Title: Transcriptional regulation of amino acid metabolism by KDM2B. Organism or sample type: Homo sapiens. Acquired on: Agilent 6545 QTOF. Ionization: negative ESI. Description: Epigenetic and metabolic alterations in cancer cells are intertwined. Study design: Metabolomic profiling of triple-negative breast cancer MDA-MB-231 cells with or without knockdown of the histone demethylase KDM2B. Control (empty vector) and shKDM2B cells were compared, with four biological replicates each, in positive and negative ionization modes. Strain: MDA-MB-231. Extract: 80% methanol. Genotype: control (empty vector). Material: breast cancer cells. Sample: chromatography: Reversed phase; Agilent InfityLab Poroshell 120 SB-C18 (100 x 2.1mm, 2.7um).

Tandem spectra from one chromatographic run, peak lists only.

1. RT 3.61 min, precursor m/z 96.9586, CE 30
78.957 100
96.958 90

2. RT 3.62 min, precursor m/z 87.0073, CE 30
70.104 100
87.007 85

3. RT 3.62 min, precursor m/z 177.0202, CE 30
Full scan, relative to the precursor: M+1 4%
78.957 51
100.008 15
101.003 100
131.015 7
133.030 6
141.867 9
146.026 27
158.924 21
175.004 21

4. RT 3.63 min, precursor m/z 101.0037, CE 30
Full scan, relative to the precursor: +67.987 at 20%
71.871 13
82.991 6
87.525 6
94.023 6
94.364 6
101.004 100

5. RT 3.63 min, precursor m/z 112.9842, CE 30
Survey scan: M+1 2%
68.994 100
112.985 6

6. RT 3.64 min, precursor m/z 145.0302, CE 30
53.115 7
60.878 6
71.347 14
87.024 26
101.004 20
132.507 7
145.030 100

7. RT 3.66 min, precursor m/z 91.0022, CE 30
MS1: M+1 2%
62.263 41
68.734 38
69.962 40
70.972 34
71.322 100

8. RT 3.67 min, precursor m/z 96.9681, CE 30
78.957 100
79.956 4

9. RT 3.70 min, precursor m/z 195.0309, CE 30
89.003 5
160.840 100

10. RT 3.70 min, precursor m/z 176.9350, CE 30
78.957 54
100.008 13
101.004 100
131.015 7
133.029 4
141.867 11
146.026 29
158.925 22
175.004 19
176.935 26

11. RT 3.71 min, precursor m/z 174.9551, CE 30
72.992 6
75.007 7
100.007 20
101.004 47
118.965 7
130.943 8
145.029 19
146.026 26
146.959 100

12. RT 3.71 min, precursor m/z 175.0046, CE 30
72.992 8
75.007 8
100.008 26
101.004 50
118.965 8
130.943 12
145.029 15
146.026 43
146.959 100

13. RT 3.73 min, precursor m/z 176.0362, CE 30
75.007 4
78.957 46
100.008 26
101.004 100
131.014 6
133.029 5
145.028 4
146.026 52
146.959 8
158.925 19
174.009 5
176.034 9

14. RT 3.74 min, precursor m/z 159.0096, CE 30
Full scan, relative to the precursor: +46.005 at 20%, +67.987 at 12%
71.958 2
75.007 1
97.064 4
100.008 7
101.004 19
102.987 2
130.982 7
131.985 1
141.866 2
159.010 100

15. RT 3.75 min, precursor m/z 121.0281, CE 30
50.113 4
58.993 4
71.821 10
75.958 4
101.567 4
121.028 100

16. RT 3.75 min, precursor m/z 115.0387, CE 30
50.035 47
72.044 100
98.023 63

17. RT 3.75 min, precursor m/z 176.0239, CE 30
75.007 6
78.957 49
100.008 33
101.004 100
131.015 7
145.029 8
146.026 65
146.961 32
158.925 20
174.009 8

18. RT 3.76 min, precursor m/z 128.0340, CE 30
85.028 32
99.129 22
116.999 22
128.034 100

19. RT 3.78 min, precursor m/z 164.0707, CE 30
72.007 25
136.931 7
147.044 100
148.047 7
164.071 88

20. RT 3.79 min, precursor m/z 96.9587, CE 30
78.957 100
96.958 93

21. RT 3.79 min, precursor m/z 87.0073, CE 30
50.269 22
50.445 24
53.033 23
58.809 26
60.241 21
71.393 25
76.658 24
87.007 100

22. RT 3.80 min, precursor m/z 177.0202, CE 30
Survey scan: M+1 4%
78.957 58
92.995 4
100.008 14
101.004 100
113.001 5
131.015 6
146.026 23
158.925 19
175.004 20

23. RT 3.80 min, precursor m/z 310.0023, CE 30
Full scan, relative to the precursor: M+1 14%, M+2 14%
87.924 7
103.919 19
115.943 5
127.942 6
146.081 16
164.071 7
171.933 17
217.118 11
220.008 100
221.008 7
238.017 23
263.996 27
282.009 36
295.989 4

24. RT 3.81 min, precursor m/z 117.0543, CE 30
59.012 100
73.028 92
117.055 54

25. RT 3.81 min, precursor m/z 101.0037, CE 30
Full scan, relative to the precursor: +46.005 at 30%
55.426 5
71.873 7
101.004 100

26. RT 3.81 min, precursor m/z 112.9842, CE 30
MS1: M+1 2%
68.994 100
112.985 4

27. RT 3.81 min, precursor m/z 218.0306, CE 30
68.994 2
69.930 8
72.992 2
86.008 1
87.005 7
89.879 1
101.004 2
112.984 2
131.012 2
144.013 1
173.025 2
187.109 2
201.016 2
218.031 100

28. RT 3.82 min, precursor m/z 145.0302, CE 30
54.327 6
69.296 5
71.263 12
87.024 20
100.417 5
101.004 21
105.507 5
111.499 5
145.030 100

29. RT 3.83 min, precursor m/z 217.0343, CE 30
72.947 3
86.008 6
87.005 8
101.004 6
105.851 3
111.007 4
115.841 2
140.034 3
144.012 3
173.081 3
187.109 3
189.870 3
200.019 3
217.033 100

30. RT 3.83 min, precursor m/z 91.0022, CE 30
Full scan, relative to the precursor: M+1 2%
51.262 84
71.231 100
84.101 84
